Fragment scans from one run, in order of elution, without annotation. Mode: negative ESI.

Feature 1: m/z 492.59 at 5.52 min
         m/z    INTENSITY
=========================
      160.84        0.686
      126.90        1.000

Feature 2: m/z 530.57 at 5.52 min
         m/z    INTENSITY
=========================
      370.74        0.160
      252.75        0.791
      250.75        1.000
      248.76        0.165
      126.90        0.940
      112.99        0.080

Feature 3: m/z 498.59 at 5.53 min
         m/z    INTENSITY
=========================
      126.91        1.000

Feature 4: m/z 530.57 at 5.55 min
         m/z    INTENSITY
=========================
      372.73        0.100
      330.75        0.098
      328.74        0.069
      252.75        0.788
      250.75        1.000
      248.76        0.140
      126.91        0.813

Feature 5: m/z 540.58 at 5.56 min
         m/z    INTENSITY
=========================
      126.90        1.000

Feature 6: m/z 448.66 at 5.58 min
         m/z    INTENSITY
=========================
      448.66        0.055
      372.67        0.073
      370.68        0.099
      330.74        0.046
      328.74        0.095
      170.85        0.086
      162.84        0.067
      160.84        0.477
      158.85        0.298
      126.91        1.000

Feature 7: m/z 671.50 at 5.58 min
         m/z    INTENSITY
=========================
      616.66        0.124
      126.91        1.000

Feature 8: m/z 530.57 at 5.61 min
         m/z    INTENSITY
=========================
      372.74        0.091
      370.74        0.112
      330.74        0.053
      254.75        0.091
      252.75        0.606
      250.75        1.000
      248.76        0.194
      126.90        0.466

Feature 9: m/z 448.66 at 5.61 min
         m/z    INTENSITY
=========================
      448.67        0.059
      328.74        0.058
      172.84        0.047
      162.84        0.057
      160.84        0.347
      158.84        0.322
      138.87        0.042
      126.91        1.000

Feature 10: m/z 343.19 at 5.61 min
         m/z    INTENSITY
=========================
      301.18        1.000

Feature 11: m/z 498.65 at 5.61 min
         m/z    INTENSITY
=========================
      126.90        1.000
      118.91        0.602

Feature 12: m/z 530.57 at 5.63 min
         m/z    INTENSITY
=========================
      530.58        0.049
      372.74        0.117
      370.74        0.065
      254.75        0.107
      252.75        0.713
      250.75        1.000
      248.75        0.152
      126.90        0.253

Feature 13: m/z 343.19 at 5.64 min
         m/z    INTENSITY
=========================
      225.16        1.000

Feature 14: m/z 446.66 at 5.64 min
         m/z    INTENSITY
=========================
      172.84        0.062
      158.84        0.122
      126.91        1.000

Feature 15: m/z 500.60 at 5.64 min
         m/z    INTENSITY
=========================
      127.00        0.164
      126.90        1.000

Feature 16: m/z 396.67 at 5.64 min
         m/z    INTENSITY
=========================
      240.99        1.000
      237.02        0.949

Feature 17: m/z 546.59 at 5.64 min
         m/z    INTENSITY
=========================
      126.90        1.000

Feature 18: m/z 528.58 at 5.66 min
         m/z    INTENSITY
=========================
      528.58        0.052
      372.74        0.043
      370.74        0.127
      368.74        0.052
      252.75        0.156
      250.75        1.000
      248.76        0.458
      126.90        0.441

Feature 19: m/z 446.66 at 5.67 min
         m/z    INTENSITY
=========================
      158.84        0.089
      126.91        1.000

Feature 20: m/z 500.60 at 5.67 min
         m/z    INTENSITY
=========================
      126.90        1.000

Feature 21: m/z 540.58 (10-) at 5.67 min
         m/z    INTENSITY
=========================
      542.58        0.119
      540.67        0.114
      540.58        0.394
      458.65        0.128
      346.85        0.098
      336.86        0.273
      298.92        0.182
      252.83        0.093
      216.83        0.121
      126.91        1.000

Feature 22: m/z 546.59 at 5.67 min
         m/z    INTENSITY
=========================
      126.91        1.000

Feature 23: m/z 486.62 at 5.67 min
         m/z    INTENSITY
=========================
      328.79        0.317
      286.79        0.269
      252.75        1.000
      250.75        0.903
      248.75        0.255
      206.80        0.538
      126.90        0.324

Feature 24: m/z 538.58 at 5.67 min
         m/z    INTENSITY
=========================
      254.75        1.000
      126.90        0.375

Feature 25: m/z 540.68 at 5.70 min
         m/z    INTENSITY
=========================
      298.92        0.448
      126.91        1.000

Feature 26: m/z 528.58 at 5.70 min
         m/z    INTENSITY
=========================
      370.74        0.151
      368.74        0.053
      252.75        0.298
      250.75        1.000
      248.76        0.371
      126.91        0.305

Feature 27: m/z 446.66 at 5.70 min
         m/z    INTENSITY
=========================
      158.84        0.052
      126.91        1.000

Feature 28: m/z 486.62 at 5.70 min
         m/z    INTENSITY
=========================
      326.79        0.147
      252.75        1.000
      250.75        0.707
      208.80        0.139
      206.80        0.365
      126.90        0.286

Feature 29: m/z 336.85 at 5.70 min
         m/z    INTENSITY
=========================
      190.95        1.000

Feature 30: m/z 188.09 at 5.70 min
         m/z    INTENSITY
=========================
      126.90        1.000

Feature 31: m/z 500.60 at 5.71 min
         m/z    INTENSITY
=========================
      126.91        1.000

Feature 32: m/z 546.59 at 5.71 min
         m/z    INTENSITY
=========================
      126.91        1.000

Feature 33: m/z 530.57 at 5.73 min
         m/z    INTENSITY
=========================
      530.57        0.044
      372.74        0.078
      370.74        0.102
      254.75        0.071
      252.75        0.662
      250.75        1.000
      248.76        0.193
      126.91        0.047

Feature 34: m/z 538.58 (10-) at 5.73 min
         m/z    INTENSITY
=========================
      540.58        0.604
      538.58        0.394
      536.57        0.754
      376.73        0.259
      374.74        0.454
      336.85        0.259
      300.92        0.215
      298.92        0.525
      254.75        1.000
      126.91        0.495

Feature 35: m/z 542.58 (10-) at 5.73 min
         m/z    INTENSITY
=========================
     1366.06        0.075
      544.58        0.121
      542.58        0.171
      540.58        0.215
      458.66        0.089
      380.75        0.079
      336.85        0.121
      300.92        0.129
      298.92        0.119
      126.91        1.000

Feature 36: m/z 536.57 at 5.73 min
         m/z    INTENSITY
=========================
      375.73        0.048
      374.73        0.123
      372.73        0.053
      254.75        1.000
      252.75        0.609
      250.75        0.055
      126.91        0.055
      112.99        0.043

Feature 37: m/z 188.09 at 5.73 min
         m/z    INTENSITY
=========================
      126.90        1.000

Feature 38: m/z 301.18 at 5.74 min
         m/z    INTENSITY
=========================
      225.16        1.000

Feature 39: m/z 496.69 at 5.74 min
         m/z    INTENSITY
=========================
      321.11        0.741
      126.90        1.000

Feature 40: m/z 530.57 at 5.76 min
         m/z    INTENSITY
=========================
      372.74        0.058
      370.74        0.117
      254.75        0.067
      252.75        0.631
      250.75        1.000
      248.76        0.234
      126.91        0.078

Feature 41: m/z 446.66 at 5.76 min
         m/z    INTENSITY
=========================
      126.91        1.000

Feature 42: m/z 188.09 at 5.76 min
         m/z    INTENSITY
=========================
      126.91        1.000

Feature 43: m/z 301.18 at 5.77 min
         m/z    INTENSITY
=========================
      169.10        0.673
      116.07        1.000

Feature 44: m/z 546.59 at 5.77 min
         m/z    INTENSITY
=========================
      126.91        1.000

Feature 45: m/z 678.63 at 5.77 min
         m/z    INTENSITY
=========================
      560.35        0.251
      214.84        1.000
      170.85        0.277
      126.90        0.478

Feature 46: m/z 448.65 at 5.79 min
         m/z    INTENSITY
=========================
      126.91        1.000

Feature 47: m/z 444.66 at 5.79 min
         m/z    INTENSITY
=========================
      126.91        1.000

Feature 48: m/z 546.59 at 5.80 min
         m/z    INTENSITY
=========================
      126.91        1.000

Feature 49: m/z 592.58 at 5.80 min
         m/z    INTENSITY
=========================
      126.91        1.000

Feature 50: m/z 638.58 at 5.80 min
         m/z    INTENSITY
=========================
      468.67        0.117
      466.68        0.187
      182.82        0.103
      180.83        0.162
      126.91        1.000

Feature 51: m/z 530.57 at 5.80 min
         m/z    INTENSITY
=========================
      372.74        0.184
      370.74        0.069
      254.75        0.112
      252.75        0.601
      250.75        1.000
      248.76        0.171
      126.90        0.189

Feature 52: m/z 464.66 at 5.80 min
         m/z    INTENSITY
=========================
      308.82        0.275
      306.82        0.196
      226.90        0.281
      126.90        1.000

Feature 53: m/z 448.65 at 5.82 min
         m/z    INTENSITY
=========================
      126.91        1.000

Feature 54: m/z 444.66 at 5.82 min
         m/z    INTENSITY
=========================
      126.91        1.000

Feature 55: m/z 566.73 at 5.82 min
         m/z    INTENSITY
=========================
      404.75        0.234
      374.75        0.305
      126.91        1.000
      103.00        0.198

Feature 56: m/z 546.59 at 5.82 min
         m/z    INTENSITY
=========================
      126.90        1.000

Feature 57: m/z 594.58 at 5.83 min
         m/z    INTENSITY
=========================
      126.91        1.000

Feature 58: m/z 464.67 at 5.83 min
         m/z    INTENSITY
=========================
      306.82        0.389
      264.83        0.279
      262.84        0.258
      226.90        0.200
      126.91        1.000
      126.89        0.221

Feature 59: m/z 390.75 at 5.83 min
         m/z    INTENSITY
=========================
      208.09        1.000

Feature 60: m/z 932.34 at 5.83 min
         m/z    INTENSITY
=========================
      126.91        1.000

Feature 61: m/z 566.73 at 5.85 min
         m/z    INTENSITY
=========================
      376.75        0.479
      374.75        0.428
      290.86        0.314
      126.91        1.000
      116.93        0.521

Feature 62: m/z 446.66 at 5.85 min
         m/z    INTENSITY
=========================
      126.91        1.000

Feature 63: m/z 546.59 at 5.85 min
         m/z    INTENSITY
=========================
      126.90        1.000

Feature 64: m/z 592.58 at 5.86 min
         m/z    INTENSITY
=========================
      126.91        1.000

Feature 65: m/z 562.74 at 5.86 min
         m/z    INTENSITY
=========================
      402.75        0.206
      400.75        0.201
      374.75        0.428
      372.75        0.546
      370.76        0.191
      370.75        0.227
      126.90        1.000

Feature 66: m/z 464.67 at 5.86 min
         m/z    INTENSITY
=========================
      126.91        1.000

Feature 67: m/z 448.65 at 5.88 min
         m/z    INTENSITY
=========================
      126.91        1.000

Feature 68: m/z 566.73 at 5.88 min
         m/z    INTENSITY
=========================
      376.75        0.182
      374.75        0.186
      126.91        1.000
      103.00        0.214

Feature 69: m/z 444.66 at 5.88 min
         m/z    INTENSITY
=========================
      126.90        1.000

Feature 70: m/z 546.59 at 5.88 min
         m/z    INTENSITY
=========================
      126.90        1.000

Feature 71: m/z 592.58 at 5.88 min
         m/z    INTENSITY
=========================
      126.90        1.000

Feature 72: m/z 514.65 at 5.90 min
         m/z    INTENSITY
=========================
      126.91        1.000

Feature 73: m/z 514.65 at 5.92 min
         m/z    INTENSITY
=========================
      324.06        0.047
      126.91        1.000

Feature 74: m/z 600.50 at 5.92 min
         m/z    INTENSITY
=========================
      440.67        0.342
      348.74        0.543
      346.74        0.577
      276.75        1.000
      270.83        0.349
      268.83        0.342
      266.82        0.309
      252.75        0.832
      180.83        0.295
      116.93        0.282

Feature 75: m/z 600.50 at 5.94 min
         m/z    INTENSITY
=========================
      440.66        0.667
      348.73        0.459
      346.74        0.467
      278.75        0.459
      276.75        0.548
      274.76        0.481
      268.83        0.615
      252.75        0.726
      250.75        0.844
      126.91        1.000

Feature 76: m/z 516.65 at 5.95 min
         m/z    INTENSITY
=========================
      190.06        0.076
      126.91        1.000

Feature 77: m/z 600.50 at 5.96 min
         m/z    INTENSITY
=========================
      440.67        0.290
      348.73        0.344
      346.74        0.519
      330.75        0.317
      274.75        0.377
      268.83        1.000
      252.75        0.552
      250.75        0.530
      182.83        0.246
      126.91        0.656

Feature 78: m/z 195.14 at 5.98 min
         m/z    INTENSITY
=========================
      195.14        1.000
      159.89        0.750

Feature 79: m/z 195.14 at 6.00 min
         m/z    INTENSITY
=========================
      195.14        1.000

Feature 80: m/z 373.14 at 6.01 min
         m/z    INTENSITY
=========================
      294.76        0.358
      162.84        0.711
      160.84        1.000
      158.85        0.301
      126.90        0.289

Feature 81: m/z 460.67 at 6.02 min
         m/z    INTENSITY
=========================
      126.91        1.000

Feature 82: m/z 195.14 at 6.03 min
         m/z    INTENSITY
=========================
      195.14        1.000

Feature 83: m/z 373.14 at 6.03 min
         m/z    INTENSITY
=========================
      329.23        0.131
      162.84        0.508
      160.84        1.000
      126.91        0.397

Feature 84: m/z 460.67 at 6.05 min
         m/z    INTENSITY
=========================
      398.81        1.000

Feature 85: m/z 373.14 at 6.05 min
         m/z    INTENSITY
=========================
      162.84        0.773
      160.84        1.000

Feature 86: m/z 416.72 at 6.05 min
         m/z    INTENSITY
=========================
      286.74        0.140
      160.84        0.120
      126.91        1.000

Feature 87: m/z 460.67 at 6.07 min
         m/z    INTENSITY
=========================
      126.90        1.000

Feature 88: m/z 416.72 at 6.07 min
         m/z    INTENSITY
=========================
      286.74        0.127
      284.74        0.099
      158.84        0.125
      126.91        1.000

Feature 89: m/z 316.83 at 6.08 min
         m/z    INTENSITY
=========================
      316.74        1.000

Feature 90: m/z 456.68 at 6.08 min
         m/z    INTENSITY
=========================
      310.88        1.000

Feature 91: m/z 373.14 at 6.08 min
         m/z    INTENSITY
=========================
      371.28        0.460
      162.84        0.494
      160.84        0.874
      126.91        1.000

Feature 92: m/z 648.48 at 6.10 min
         m/z    INTENSITY
=========================
      488.65        0.258
      396.72        0.527
      394.73        0.494
      392.73        0.154
      316.81        0.337
      314.82        0.252
      254.75        0.265
      252.75        0.744
      250.75        0.438
      126.91        1.000

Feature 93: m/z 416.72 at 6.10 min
         m/z    INTENSITY
=========================
      194.08        0.102
      126.91        1.000

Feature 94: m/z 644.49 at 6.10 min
         m/z    INTENSITY
=========================
      486.65        0.234
      394.72        0.299
      392.73        0.304
      322.75        0.099
      316.81        0.243
      314.82        0.672
      250.76        0.771
      248.76        0.239
      126.91        1.000
      120.99        0.118

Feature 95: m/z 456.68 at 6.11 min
         m/z    INTENSITY
=========================
      126.90        1.000

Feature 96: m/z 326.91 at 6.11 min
         m/z    INTENSITY
=========================
      172.84        1.000

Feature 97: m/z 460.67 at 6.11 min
         m/z    INTENSITY
=========================
      126.90        1.000

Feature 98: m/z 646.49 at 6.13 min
         m/z    INTENSITY
=========================
      488.65        0.121
      486.65        0.102
      394.73        0.461
      392.72        0.249
      316.81        0.198
      314.82        0.618
      252.75        0.277
      250.75        0.437
      248.76        0.161
      126.91        1.000

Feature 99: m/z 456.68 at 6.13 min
         m/z    INTENSITY
=========================
      381.03        0.907
      375.15        1.000

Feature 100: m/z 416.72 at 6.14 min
         m/z    INTENSITY
=========================
      284.74        0.080
      194.08        0.144
      160.84        0.086
      126.90        1.000

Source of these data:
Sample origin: Asparagopsis taxiformis
Instrument: Bruker timsTOF
Study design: Seasonal survey of the red alga Asparagopsis taxiformis at Mediterranean sites, linking metabolite profiles to season and seawater temperature. Extracts of gametophytes were separated into crude and vacuum liquid chromatography fractions and profiled by LC-MS/MS.
Time: Fall
Material: gametophyte thalli
Sampling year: 2022
Sample: sample source: sample; month: 10
Study: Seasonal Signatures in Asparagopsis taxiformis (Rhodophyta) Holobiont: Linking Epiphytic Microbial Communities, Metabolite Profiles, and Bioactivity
